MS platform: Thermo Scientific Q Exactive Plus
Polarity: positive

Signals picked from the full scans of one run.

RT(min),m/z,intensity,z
12.96,385.3424,1.6e6,-
12.96,285.1122,1.1e6,-
12.96,478.2926,8.6e5,-
12.96,113.0167,5.6e5,-
12.97,353.2687,4.7e6,1
12.97,330.3367,4.2e6,1
12.97,440.2769,2.9e6,1
12.97,393.2610,2.0e6,1
12.97,328.3577,5.1e5,-
12.99,520.3394,4.4e6,1
12.99,631.1420,3.8e6,1
12.99,626.1865,1.9e6,1
12.99,609.1599,1.4e6,-
12.99,374.3629,1.1e6,-
12.99,688.4838,8.1e5,1
12.99,507.3506,6.2e5,2
13.00,87.2868,4.7e6,-
13.00,482.3236,2.6e6,-
13.00,87.3983,2.4e6,-
13.00,616.4055,2.4e6,-
13.00,807.5740,2.3e6,-
13.00,247.1293,1.8e6,2
13.00,398.3050,1.7e6,1
13.00,657.4782,1.5e6,1
13.00,91.0541,1.2e6,-
13.00,243.2108,1.1e6,-
13.00,447.2186,1.1e6,1
13.00,189.1636,1.0e6,-
13.00,321.2576,9.6e5,-
13.00,215.1795,9.2e5,-
13.00,175.1480,9.1e5,-
13.00,195.1379,8.2e5,-
13.00,600.3949,8.2e5,1
13.00,105.0697,7.8e5,-
13.00,705.4860,7.6e5,2
13.00,839.5114,7.5e5,-
13.00,89.3183,7.1e5,-
13.00,181.1222,6.8e5,-
13.00,109.1010,6.4e5,-
13.00,135.1165,6.4e5,-
13.00,161.1324,6.3e5,-
13.00,107.0853,6.2e5,-
13.00,244.6267,6.0e5,-
13.00,133.1010,6.0e5,-
13.00,382.0875,5.9e5,-
13.00,485.3370,5.8e5,2
13.00,299.2580,5.4e5,-
13.00,221.1536,5.3e5,-
13.00,118.0650,5.3e5,-
13.00,324.2894,5.1e5,-
13.00,93.0699,5.0e5,-
13.01,696.4155,4.4e6,1
13.01,355.2842,3.9e6,1
13.01,263.2369,1.5e6,-
13.01,317.2685,1.2e6,-
13.01,337.2346,1.2e6,-
13.01,569.3892,1.0e6,1
13.01,540.3734,9.9e5,1
13.01,315.2528,9.4e5,-
13.01,679.4596,8.4e5,1
13.01,614.4108,7.4e5,-
13.01,337.2737,7.2e5,-
13.01,591.3715,5.8e5,1
13.01,463.3244,5.7e5,2
13.03,419.3518,3.9e6,-
13.03,401.3414,2.9e6,1
13.03,383.3308,1.8e6,-
13.03,829.6544,1.7e6,-
13.03,416.3553,1.5e6,-
13.03,639.4471,6.6e5,2
13.03,462.2668,6.1e5,-
13.04,526.3218,1.1e6,1
13.04,286.3106,5.2e5,-
13.05,462.3424,6.7e5,-
13.05,617.4344,5.2e5,2
13.07,436.2822,3.2e6,1
13.07,498.3271,2.8e6,1
13.07,266.6099,1.6e6,2
13.07,277.2164,7.2e5,-
13.08,281.2476,4.3e6,1
13.08,542.3212,4.0e6,1
13.08,411.3580,2.2e6,-
13.08,356.3523,2.1e6,1
13.08,317.2687,1.7e6,-
13.08,339.2509,1.4e6,-
13.08,227.1241,9.3e5,-
13.08,542.4885,8.4e5,-
13.08,104.1070,8.3e5,-
13.08,412.2142,8.1e5,-
13.08,595.4211,6.9e5,2
13.08,400.3781,6.2e5,-
13.08,547.2989,5.9e5,-
13.08,334.2953,5.6e5,-
13.09,287.6332,4.8e6,2
13.09,288.6335,9.7e5,2
13.09,573.4083,9.1e5,2
13.09,322.2590,8.8e5,-
13.09,498.3634,7.4e5,-
13.09,305.2324,6.5e5,-
13.10,410.3114,2.0e6,1
